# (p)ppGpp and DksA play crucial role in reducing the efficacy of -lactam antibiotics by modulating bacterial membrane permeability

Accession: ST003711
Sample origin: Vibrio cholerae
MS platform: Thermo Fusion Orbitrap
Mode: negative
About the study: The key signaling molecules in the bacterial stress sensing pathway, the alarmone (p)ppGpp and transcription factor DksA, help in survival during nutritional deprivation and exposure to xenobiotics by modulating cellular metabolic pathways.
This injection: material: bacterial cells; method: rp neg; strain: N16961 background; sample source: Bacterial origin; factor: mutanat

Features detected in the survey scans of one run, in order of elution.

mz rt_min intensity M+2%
354.9998 9.38 6.6e4 -
396.9912 9.38 5.3e4 -
337.0092 9.38 4.9e4 -
321.2107 9.38 4.8e4 -
499.0198 9.38 3.9e4 -
334.9935 9.38 3.9e4 -
420.2506 9.44 1.2e7 3
374.2450 9.44 2.1e6 -
437.2406 9.44 6.2e5 -
410.2219 9.44 5.2e5 -
412.2190 9.44 1.6e5 -
506.1964 9.47 6.9e4 -
130.9440 9.50 1.6e5 -
490.9948 9.50 6.0e4 -
375.0060 9.50 4.1e4 -
293.1760 9.53 1.9e6 -
361.1634 9.53 2.0e5 -
309.1708 9.53 1.0e5 -
523.0010 9.53 7.4e4 -
467.0135 9.53 4.6e4 -
569.0229 9.56 5.7e4 -
540.9918 9.56 4.9e4 -
517.0105 9.56 4.5e4 -
392.9967 9.56 4.4e4 -
583.0386 9.56 4.4e4 -
388.9856 9.56 4.1e4 -
535.0013 9.56 4.1e4 -
419.0123 9.56 3.9e4 -
447.0073 9.56 3.6e4 -
447.1345 9.59 5.1e5 -
180.9731 9.59 1.1e5 -
372.9905 9.59 7.9e4 -
555.0073 9.59 6.9e4 -
360.9904 9.59 6.2e4 -
601.0293 9.59 5.7e4 -
485.0042 9.59 5.4e4 -
452.9980 9.59 4.7e4 -
356.9793 9.59 3.9e4 -
464.9980 9.59 3.9e4 -
399.0058 9.59 3.7e4 -
